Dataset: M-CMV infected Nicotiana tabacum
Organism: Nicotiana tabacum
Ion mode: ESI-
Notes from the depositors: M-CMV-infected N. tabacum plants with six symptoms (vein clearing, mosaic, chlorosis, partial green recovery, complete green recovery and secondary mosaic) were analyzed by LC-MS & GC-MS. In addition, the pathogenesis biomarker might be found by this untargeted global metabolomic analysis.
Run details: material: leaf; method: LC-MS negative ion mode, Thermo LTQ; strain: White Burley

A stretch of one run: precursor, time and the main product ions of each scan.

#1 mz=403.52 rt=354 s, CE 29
387.29 100
313.22 79
388.35 33
314.26 18
331.19 17
148.88 12
332.36 5
385.45 3
295.23 2

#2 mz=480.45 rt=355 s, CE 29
409.49 100
424.45 73
410.43 17
425.40 16
408.66 13
423.58 9
437.48 4
421.40 3
422.50 1
438.50 1

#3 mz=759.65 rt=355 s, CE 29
627.70 100
628.70 37
741.81 1

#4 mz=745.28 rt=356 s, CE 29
277.16 100
249.05 47
507.31 19
513.19 9
485.18 6
743.65 4
508.36 4
253.16 1
655.84 1
509.42 1

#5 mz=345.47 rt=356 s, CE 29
313.29 100
331.37 31
314.38 22
332.37 7
327.31 1

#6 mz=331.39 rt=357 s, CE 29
313.37 100
331.27 27
314.36 21

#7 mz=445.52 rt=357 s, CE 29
313.32 100
415.34 39
331.28 21
314.24 21
427.49 15
416.37 14
191.01 12
332.26 5
295.34 5
428.47 5
192.09 1
296.35 1

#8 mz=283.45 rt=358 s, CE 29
265.13 100
283.26 86
239.12 29
264.18 12
266.30 12
267.16 11
253.17 8
240.20 8
238.09 8
241.16 6
281.22 6
197.23 5
221.02 5
255.38 4
225.04 3
162.93 3
199.18 3
155.86 3
182.88 2
250.84 2
112.95 2
247.23 2
252.39 2
171.15 2
148.92 2
169.92 2
185.15 1
133.17 1

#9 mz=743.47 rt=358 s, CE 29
507.38 100
508.38 12
279.20 8
741.67 7
415.38 3
743.76 3
505.42 2
253.29 2
489.45 2
610.75 1
280.32 1
609.67 1

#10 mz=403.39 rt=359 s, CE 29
387.45 100
313.29 75
388.48 24
331.32 16
314.36 14
148.97 11
332.41 4
385.50 2
295.26 1

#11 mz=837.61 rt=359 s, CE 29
559.33 100
560.33 25
577.37 3
701.61 2
553.40 2
703.77 1
277.25 1
702.72 1

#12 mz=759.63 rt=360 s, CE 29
627.66 100
628.64 36
741.76 1

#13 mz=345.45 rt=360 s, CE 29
313.28 100
331.31 32
314.33 22
332.35 8
327.36 1

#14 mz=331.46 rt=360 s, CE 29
313.17 100
331.29 28
314.26 25

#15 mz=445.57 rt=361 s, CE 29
313.35 100
415.36 40
331.37 21
314.36 20
427.38 14
416.40 13
191.03 12
295.23 5
428.42 5
332.34 4
192.07 2
296.45 1

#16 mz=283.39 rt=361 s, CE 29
265.21 100
283.40 72
266.18 24
239.12 16
252.19 9
238.21 5
220.97 4
255.15 4
240.16 4
263.34 4
237.28 4
256.01 4
254.09 3
162.99 3
130.83 3
223.41 3
234.47 3
253.01 3
126.44 3
154.85 3
140.38 2
207.80 2
211.45 2
111.04 2
204.23 2
228.56 2
251.02 2
213.16 2

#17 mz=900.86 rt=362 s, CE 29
769.78 100
545.27 34
589.43 31
837.64 26
621.03 25
547.59 22
622.21 22
881.13 22
619.82 18
590.30 17
838.43 17
465.27 14
544.44 14
869.71 13
823.92 12
569.53 12
824.73 11
881.91 11
825.81 11
883.89 10
765.55 10
624.28 9
540.10 9
560.67 9
379.36 8
796.86 8
778.47 8
870.93 8

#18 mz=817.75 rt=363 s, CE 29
537.43 100
561.31 58
538.39 25
562.43 15
279.16 3
579.44 2
555.39 2
539.45 1
559.35 1
255.28 1

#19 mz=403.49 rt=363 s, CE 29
387.33 100
313.30 77
388.33 31
314.35 18
331.30 17
149.00 11
332.37 4
385.39 2
295.31 1
149.92 1

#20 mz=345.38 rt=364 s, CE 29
313.38 100
331.23 32
314.34 19
332.25 9
327.30 1

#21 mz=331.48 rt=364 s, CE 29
313.37 100
331.29 27
314.31 18

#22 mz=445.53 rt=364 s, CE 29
313.34 100
415.36 41
331.25 21
314.26 21
427.47 14
190.97 13
416.44 11
428.43 6
295.30 5
332.33 5
296.40 2
192.10 1

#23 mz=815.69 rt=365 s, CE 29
537.26 100
559.32 69
538.37 21
560.36 14
555.48 2
577.28 2
561.35 2
277.29 1

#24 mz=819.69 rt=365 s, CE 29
537.41 100
538.39 82
561.33 68
562.31 62
539.41 30
563.36 27
817.60 13
540.38 8
564.48 6
580.48 3
555.38 2
279.21 2
255.27 2
579.45 2
560.21 2
556.37 1

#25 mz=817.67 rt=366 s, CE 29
537.36 100
561.32 59
538.35 49
559.34 33
560.35 28
562.30 15
539.41 12
815.58 3
555.45 3
579.33 1
577.38 1
255.26 1
578.24 1
540.53 1

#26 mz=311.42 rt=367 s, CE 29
311.15 100
293.19 99
182.97 26
294.29 20
267.11 11
171.00 10
280.13 7
196.94 5
183.87 4
250.45 4
268.15 4
210.46 3
248.18 3
197.98 3
254.13 3
249.38 2
284.68 2
247.08 2
253.04 2
154.89 2
211.14 2
281.17 2
230.19 2
265.15 2
193.16 2
291.06 2
224.15 1
239.27 1

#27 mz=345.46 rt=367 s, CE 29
313.21 100
331.26 32
314.23 24
332.32 8
327.23 1

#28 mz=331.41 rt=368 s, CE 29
313.36 100
331.31 28
314.33 21

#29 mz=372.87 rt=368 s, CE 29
341.38 100
359.32 42
354.75 8
355.51 5
331.36 5
356.37 3
323.31 2
372.89 2
340.71 2
342.35 1
345.55 1

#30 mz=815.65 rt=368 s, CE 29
559.25 100
537.41 81
560.31 24
538.38 18
555.41 3
577.34 2

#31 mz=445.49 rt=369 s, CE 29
313.30 100
415.39 41
331.26 24
314.32 23
177.08 18
427.45 17
416.45 15
191.05 13
162.11 8
295.33 6
332.31 5
428.46 5
192.07 2
296.44 1

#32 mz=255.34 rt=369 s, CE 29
255.14 100
237.29 11
238.28 4
212.07 2
236.08 1
210.83 1
234.46 1
182.98 1
223.25 1
193.17 1
168.90 1

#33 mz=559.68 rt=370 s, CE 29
427.37 100
428.52 31
559.47 2
224.97 2

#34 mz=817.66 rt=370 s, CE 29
559.37 100
537.32 77
560.37 34
561.38 24
538.38 22
815.66 16
539.33 8
562.49 5
555.33 2
577.45 2
540.38 1
255.25 1
556.41 1

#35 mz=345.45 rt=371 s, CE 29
313.33 100
331.27 30
314.24 23
332.25 9
327.35 1

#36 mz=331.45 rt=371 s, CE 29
313.31 100
331.19 28
314.24 23

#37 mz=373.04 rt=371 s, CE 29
341.25 100
359.26 31
342.39 21
355.28 9
360.28 5
331.27 4
373.26 4
356.28 3
354.47 2
313.96 2

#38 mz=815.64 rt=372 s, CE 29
559.41 100
537.31 56
560.37 25
538.32 12
555.38 2
577.56 1
255.24 1
277.24 1

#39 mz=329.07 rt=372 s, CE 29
311.17 100
255.18 18
312.43 15
310.19 10
329.26 8
293.37 7
292.16 4
211.29 4
229.22 3
285.26 3
171.09 3
212.07 3
284.25 3
297.21 2
300.34 2
298.03 2
313.59 2
314.38 1
268.99 1
193.20 1
282.17 1
263.99 1
250.05 1
175.17 1

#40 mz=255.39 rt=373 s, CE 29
255.20 100
237.20 10
238.29 2
211.18 1

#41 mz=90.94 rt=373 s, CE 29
90.79 100
88.85 2
70.91 1

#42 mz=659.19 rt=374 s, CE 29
255.20 100
627.70 9
641.73 3
328.76 2
584.88 2

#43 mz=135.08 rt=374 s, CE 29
90.88 100
134.99 15
116.83 2

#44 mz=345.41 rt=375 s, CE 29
313.30 100
331.26 30
314.27 23
332.24 8
327.36 1

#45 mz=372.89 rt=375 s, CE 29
341.32 100
359.41 46
355.18 25
342.26 14
331.30 5
255.23 4
329.32 4
357.29 3
298.47 3
356.34 3
354.25 3
345.37 2
361.52 2
160.86 2
275.14 2
304.97 1
297.14 1

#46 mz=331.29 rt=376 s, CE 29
313.23 100
331.19 28
314.19 24

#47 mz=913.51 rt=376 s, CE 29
657.21 100
635.26 98
379.11 94
397.18 70
653.28 33
675.25 31
277.14 30
305.16 8
287.00 7
415.25 6
255.26 5
361.28 3
836.61 3
565.24 3
835.65 3
269.11 3
543.25 2
319.22 2
291.36 2
495.05 2
301.14 2
777.78 1
323.28 1
837.43 1

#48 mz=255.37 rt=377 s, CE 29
255.19 100
237.27 12
238.22 3
211.04 2
170.74 1
212.12 1
210.06 1
236.03 1

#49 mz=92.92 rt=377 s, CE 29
92.82 100
59.98 1
90.89 1
58.90 1
74.96 1

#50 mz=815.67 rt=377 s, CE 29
559.39 100
537.30 77
560.48 22
538.34 13
577.49 2
555.44 2
759.59 1

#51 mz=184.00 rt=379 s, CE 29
165.00 100
88.92 89
166.00 74
145.95 41
123.85 31
120.93 30
146.86 28
138.94 23
141.01 22
119.75 18
144.84 18
89.77 16
101.85 16
163.87 14
90.81 14
154.83 13
92.98 11
91.93 11
123.16 11
151.14 10
148.01 10
167.23 10
132.92 9
140.09 9
152.44 9
68.75 9
115.86 8
133.92 8
